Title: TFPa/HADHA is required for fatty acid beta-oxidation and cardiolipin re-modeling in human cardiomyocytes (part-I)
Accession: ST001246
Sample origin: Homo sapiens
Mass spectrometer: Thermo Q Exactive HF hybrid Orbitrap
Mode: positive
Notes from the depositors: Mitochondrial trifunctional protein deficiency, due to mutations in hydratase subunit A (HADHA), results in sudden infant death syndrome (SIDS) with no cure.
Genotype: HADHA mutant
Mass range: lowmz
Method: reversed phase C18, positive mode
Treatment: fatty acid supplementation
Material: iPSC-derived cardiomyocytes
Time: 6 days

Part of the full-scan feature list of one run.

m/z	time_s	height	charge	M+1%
429.2404	438	1.6e5	-	-
135.0838	439	5.2e5	-	-
577.5168	440	2.2e5	-	-
214.0336	440	1.9e5	-	-
196.1797	440	1.7e5	-	-
691.4184	441	2.2e5	-	-
218.0849	441	2.1e5	-	-
269.2263	441	3.6e5	1	31
206.8940	441	1.6e5	-	-
603.5324	442	3.2e5	1	52
619.5276	442	1.6e6	1	46
614.5721	442	8.6e5	1	32
537.3948	442	2.1e5	-	-
810.6368	442	1.9e5	1	54
684.6503	442	1.7e5	-	-
130.1533	443	2.2e5	-	-
196.1592	443	1.8e5	-	-
192.1385	443	3.7e5	-	-
694.7182	445	1.6e5	-	-
429.2402	445	1.9e5	-	-
607.6139	446	4.0e5	1	49
750.5579	446	3.1e5	1	44
661.5165	446	2.3e5	-	-
605.5501	446	2.2e5	-	-
342.1678	446	1.6e5	-	-
640.5875	446	1.9e6	1	41
671.5604	446	3.3e5	1	52
279.1736	447	1.9e5	-	-
150.0267	448	1.9e6	-	-
686.5852	448	2.1e5	-	-
735.7342	448	1.4e6	1	49
672.6177	448	1.0e6	1	14
749.7499	448	7.1e5	1	49
666.6030	448	4.5e5	1	45
651.6389	448	2.0e5	-	-
580.6027	448	2.0e5	-	-
721.7184	448	1.6e5	-	-
214.1019	449	1.0e6	-	-
214.1459	449	2.1e5	-	-
214.9527	449	1.9e5	-	-
210.3150	449	1.6e5	-	-
217.9669	449	1.6e5	-	-
835.6827	449	2.4e5	-	-
692.6666	450	4.8e5	1	44
269.2264	450	3.9e5	-	-
737.7402	450	1.9e5	-	-
728.5691	450	2.5e5	1	55
130.1613	451	4.7e5	-	-
709.7184	451	3.9e5	1	60
834.6801	451	3.2e5	-	-
812.6977	451	2.2e5	-	-
604.6027	451	9.7e5	1	46
723.7334	451	2.4e5	-	-
948.7616	451	1.8e5	-	-
693.7232	452	2.0e5	-	-
606.6185	453	8.5e5	1	39
632.6330	453	7.8e5	1	51
719.7385	453	2.3e5	1	69
654.6155	453	2.0e5	1	25
628.6001	454	2.1e5	1	58
301.1946	454	1.7e5	-	-
369.3517	454	2.4e5	-	-
198.1767	455	2.5e5	-	-
214.9547	455	1.9e5	-	-
213.2307	455	1.9e5	-	-
619.5058	455	1.8e5	-	-
214.0705	455	3.0e5	-	-
214.1121	455	1.7e5	-	-
135.0838	456	5.2e5	-	-
691.4183	456	3.0e5	1	43
279.1735	457	2.2e5	-	-
432.2381	457	1.6e5	-	-
214.1088	458	2.5e5	-	-
429.2401	458	1.7e5	-	-
130.1533	459	2.0e5	-	-
149.0167	459	1.8e5	-	-
130.1533	461	1.9e5	-	-
580.2961	461	1.7e5	-	-
415.2116	462	1.8e5	-	-
279.1448	462	2.2e5	-	-
650.6445	462	1.6e5	1	39
130.1614	463	5.7e5	-	-
198.1766	463	2.5e5	-	-
547.4485	463	1.6e5	-	-
226.9513	463	4.4e5	-	-
437.3455	463	1.9e5	-	-
663.4535	464	2.1e5	1	67
190.0499	464	1.6e5	-	-
524.4589	464	1.7e6	1	44
621.6296	464	9.6e5	1	51
697.5746	464	5.5e5	1	39
692.6191	464	4.6e5	1	40
708.7338	464	3.4e5	1	45
537.3947	464	2.4e5	-	-
643.6114	464	2.0e5	-	-
415.2724	464	1.7e5	-	-
214.0319	465	1.9e5	-	-
189.1638	465	1.8e5	-	-
145.1013	465	2.1e5	-	-
196.1799	465	1.7e5	-	-
214.0739	466	4.6e5	-	-
573.4645	466	2.9e5	1	54
214.0671	466	1.8e5	-	-
201.1637	466	1.6e5	-	-
214.9531	466	2.2e5	-	-
214.1454	466	2.0e5	-	-
213.2313	467	2.0e5	-	-
550.4745	467	1.3e6	-	-
132.1383	467	7.5e5	-	-
214.0992	467	1.1e6	-	-
135.0838	467	4.8e5	-	-
668.6546	468	1.6e5	-	-
551.4783	469	4.5e5	1	25
130.1533	470	1.9e5	-	-
130.1614	470	4.7e5	-	-
658.6108	470	2.9e5	1	46
636.6293	470	2.1e5	-	-
149.0163	470	1.9e5	-	-
342.1678	470	1.8e5	-	-
196.1802	471	1.7e5	-	-
149.0302	471	1.6e5	-	-
214.1475	473	1.8e5	-	-
547.5064	473	3.2e5	1	52
279.1736	473	2.2e5	-	-
230.1403	474	3.6e5	-	-
432.2381	474	1.6e5	-	-
125.1074	475	4.4e5	-	-
225.2093	475	8.4e5	-	-
130.1615	476	4.9e5	-	-
135.0838	476	5.0e5	-	-
130.1533	477	2.2e5	-	-
196.1591	477	1.7e5	-	-
214.0312	478	1.7e5	-	-
605.5478	478	2.3e5	-	-
210.0842	479	1.8e5	-	-
815.6739	479	1.6e5	-	-
130.1543	479	1.9e5	-	-
814.6705	480	3.0e5	-	-
819.6257	480	2.3e5	-	-
214.9549	480	1.5e5	-	-
342.1679	481	2.2e5	-	-
647.5588	482	4.9e5	1	39
303.1471	482	4.2e5	-	-
537.3948	482	2.7e5	1	43
580.2963	482	2.7e5	-	-
429.2402	482	2.7e5	-	-
642.6030	482	2.2e5	-	-
673.5750	482	2.2e5	1	53
270.2297	482	1.8e5	-	-
314.7794	482	1.6e5	-	-
198.1768	482	2.5e5	-	-
186.0541	482	1.7e5	-	-
213.1598	483	2.0e5	-	-
146.0634	483	1.8e5	-	-
432.2382	483	1.7e5	-	-
239.2248	483	2.4e5	-	-
301.1945	483	1.8e5	-	-
124.0871	485	3.7e5	-	-
213.1601	485	2.5e5	-	-
196.1793	486	1.6e5	-	-
698.6425	486	3.2e5	1	53
676.6604	486	2.6e5	1	41
608.6337	486	1.8e5	1	19
142.0040	487	2.3e5	-	-
130.1534	487	1.8e5	-	-
210.3135	487	1.6e5	-	-
198.8624	487	1.6e5	-	-
214.9527	487	1.6e5	-	-
279.1735	487	2.8e5	-	-
214.0334	487	2.0e5	-	-
632.6342	488	1.0e6	1	50
737.7502	488	4.3e5	1	45
214.0706	488	2.4e5	-	-
688.6006	488	1.7e5	-	-
135.0838	489	5.6e5	-	-
950.7787	489	2.4e5	1	56
751.7647	489	2.0e5	1	58
217.9679	490	1.6e5	-	-
142.9965	490	1.6e5	-	-
196.1592	490	1.6e5	-	-
634.6490	491	3.9e5	1	44
214.0740	491	4.7e5	-	-
279.1450	491	2.7e5	-	-
196.1594	492	2.2e5	-	-
256.8207	496	2.9e5	-	-
130.1533	496	2.2e5	-	-
198.1767	496	2.5e5	-	-
142.0040	497	2.4e5	-	-
213.2319	497	1.8e5	-	-
214.9520	497	1.7e5	-	-
288.9219	498	1.8e5	-	-
196.1802	498	1.7e5	-	-
213.1624	498	3.4e5	-	-
342.1678	499	2.6e5	-	-
214.1122	500	1.6e5	-	-
579.2930	500	7.4e5	-	-
691.4187	500	4.6e5	-	-
429.2402	500	3.0e5	1	18
537.3947	500	2.8e5	1	52
130.1535	500	2.2e5	-	-
368.2701	500	2.0e5	-	-
450.3581	500	1.9e5	-	-
652.6609	500	1.7e5	-	-
190.0500	501	1.6e5	-	-
281.8428	501	1.6e5	-	-
216.9228	502	5.9e5	-	-
125.1074	502	4.1e5	-	-
149.0301	502	1.9e5	-	-
279.1736	504	2.3e5	-	-
210.0842	504	1.8e5	-	-
214.0307	504	1.6e5	-	-
196.1803	504	1.6e5	-	-
552.4903	504	1.1e6	1	37
663.4535	504	2.0e5	1	30
214.9527	505	1.9e5	-	-
214.1019	507	1.0e6	-	-
214.1120	507	1.8e5	-	-
214.1478	507	1.6e5	-	-
812.6555	507	4.7e5	1	71
817.6112	507	4.2e5	1	59
208.8912	507	1.6e5	-	-
213.2305	508	2.1e5	-	-
214.9545	508	1.9e5	-	-
196.1795	508	1.8e5	-	-
196.1592	509	1.8e5	-	-
130.1613	510	5.5e5	-	-
149.0163	510	1.9e5	-	-
210.3124	511	1.7e5	-	-
279.1736	511	2.5e5	-	-
217.9691	511	1.7e5	-	-
130.1534	513	2.3e5	-	-
210.0843	513	1.6e5	-	-
227.2064	513	2.7e5	-	-
254.8239	513	2.0e5	-	-
277.9104	514	1.6e5	-	-
848.7282	514	4.3e5	1	53
196.8652	514	1.6e5	-	-
368.2701	515	1.7e5	-	-
186.0539	515	1.6e5	-	-
236.0728	516	1.1e6	-	-
130.1624	516	6.1e5	-	-
206.8940	517	2.2e5	-	-
196.1798	517	1.7e5	-	-
214.1450	517	1.6e5	-	-
233.1123	518	4.6e5	-	-
214.0705	518	3.3e5	-	-
218.9198	518	2.2e5	-	-
149.0308	518	1.9e5	-	-
214.1121	518	1.9e5	-	-
211.1936	519	7.6e5	-	-
149.0163	519	2.0e5	-	-
751.5608	519	1.6e5	-	-
130.1535	519	2.4e5	-	-
164.9206	520	2.2e5	-	-
210.0843	520	1.8e5	-	-
342.1677	520	2.3e5	-	-
279.1735	521	3.4e5	-	-
692.4211	521	1.6e5	-	-
214.0672	521	2.0e5	-	-
196.1798	522	1.8e5	-	-
135.0838	522	5.3e5	-	-
130.1615	523	4.6e5	-	-
146.0635	523	1.7e5	-	-
537.3947	524	2.8e5	-	-
135.0838	524	5.4e5	-	-
678.6760	524	1.6e5	-	-
213.2325	524	1.8e5	-	-
214.9520	524	1.8e5	-	-
213.1911	525	2.9e5	-	-
317.1150	526	8.0e5	-	-
450.3580	526	2.5e5	-	-
214.1087	526	2.1e5	-	-
797.7851	526	1.9e5	-	-
121.0285	526	4.0e5	-	-
371.2404	526	2.7e5	-	-
432.2379	526	2.1e5	-	-
130.1533	527	2.3e5	-	-
750.5584	528	2.6e5	-	-
190.0500	528	2.1e5	-	-
437.3457	528	1.9e5	-	-
574.4911	529	4.0e5	-	-
214.0704	529	2.1e5	-	-
218.0845	529	1.9e5	-	-
196.1592	529	1.8e5	-	-
415.2116	529	1.8e5	-	-
480.3955	529	1.8e5	-	-
623.5040	529	1.6e5	-	-
864.6986	529	1.7e5	-	-
966.8271	530	2.5e5	1	90
887.6887	530	1.6e6	1	62
135.0838	530	5.0e5	-	-
952.8111	530	3.5e5	1	74
911.7658	530	3.3e5	-	-
903.6625	530	3.1e5	1	46
214.1018	530	1.0e6	-	-
142.9964	530	1.7e5	-	-
301.1945	531	1.8e5	-	-
865.7048	531	2.3e5	-	-
573.4878	532	1.1e6	-	-
909.7446	532	7.3e5	1	72
197.0808	532	4.6e5	-	-
220.6795	532	2.0e5	-	-
371.3157	532	1.7e5	-	-
214.0345	532	2.6e5	-	-
214.0706	533	2.7e5	-	-
198.1766	533	2.5e5	-	-
186.0540	533	2.2e5	-	-
602.5148	533	2.7e5	-	-
760.5847	533	1.9e5	1	57
601.5101	535	1.3e6	-	-
236.1676	535	1.2e6	-	-
393.2902	535	4.5e5	-	-
532.4394	535	4.1e5	1	37
680.6922	535	3.4e5	1	45
331.2482	535	2.0e5	-	-
135.0838	535	5.2e5	-	-
663.4536	535	2.3e5	-	-
190.0499	535	1.8e5	-	-
210.0584	536	2.3e5	-	-
142.9964	536	2.2e5	-	-
130.1613	536	5.7e5	-	-
214.1474	536	2.0e5	-	-
198.1767	537	2.3e5	-	-
210.3156	537	1.8e5	-	-
130.1533	537	2.5e5	-	-
724.7174	537	1.7e5	1	38
135.0838	538	5.1e5	-	-
210.3131	538	1.6e5	-	-
625.5189	539	5.5e5	1	45
210.0842	539	2.0e5	-	-
464.3733	540	4.1e5	-	-
190.0499	540	1.9e5	-	-
149.0309	541	2.0e5	-	-
196.1803	541	1.6e5	-	-
213.2309	541	2.0e5	-	-
214.9536	541	1.9e5	-	-
192.0736	541	1.6e5	-	-
130.1534	542	2.3e5	-	-
214.0338	543	3.6e5	-	-
626.6081	543	2.2e5	-	-
227.2064	543	2.2e5	-	-
214.1479	543	1.6e5	-	-
297.2901	543	1.6e5	-	-
269.2263	543	1.6e5	-	-
213.1910	544	2.8e5	-	-
691.4180	544	1.8e5	-	-
429.2400	544	1.8e5	-	-
579.2928	545	2.9e5	1	41
132.1657	545	1.7e5	-	-
216.9228	546	4.5e5	-	-
226.9513	546	3.5e5	-	-
130.1614	547	5.2e5	-	-
214.0324	548	3.9e5	-	-
850.7066	548	2.8e5	1	83
450.3579	548	2.0e5	-	-
323.1966	548	5.8e5	-	-
371.3153	548	1.6e5	-	-
750.5578	549	2.2e5	1	52
196.1590	549	1.6e5	-	-
213.2327	550	1.6e5	-	-
797.7846	550	2.9e5	1	64
214.1087	550	2.5e5	-	-
575.5028	550	2.0e5	-	-
382.2853	550	1.6e5	-	-
187.0616	551	9.6e5	-	-
130.1536	551	2.3e5	-	-
186.0545	551	2.3e5	-	-
214.1443	551	1.7e5	-	-
214.0739	552	4.1e5	-	-
214.1477	552	1.9e5	-	-
217.9671	552	1.7e5	-	-
210.3151	552	1.6e5	-	-
315.2103	552	1.6e5	-	-
214.1018	552	1.1e6	-	-
214.1053	552	4.1e5	-	-
447.3470	552	3.2e5	1	40
149.0304	552	2.2e5	-	-
844.7177	553	2.3e5	1	59
151.0275	553	2.1e5	-	-
757.6129	553	1.7e6	1	65
573.4876	553	3.7e5	1	31
338.3417	553	2.5e5	-	-
130.1613	553	5.4e5	-	-
130.1531	553	2.0e5	-	-
214.9517	553	1.8e5	-	-
214.9553	554	1.9e5	-	-
213.2300	554	1.9e5	-	-
419.3155	555	2.5e5	-	-
214.1088	556	2.0e5	-	-
371.3154	556	1.6e5	-	-
135.0838	556	5.4e5	-	-
950.7960	557	1.9e6	1	87
964.8119	557	1.0e6	1	77
197.0808	557	6.9e5	-	-
936.7800	557	4.9e5	1	76
399.2526	557	1.8e5	-	-
130.1528	557	1.7e5	-	-
908.7435	558	1.1e6	1	69
907.7286	558	9.7e5	-	-
922.7631	558	3.3e5	-	-
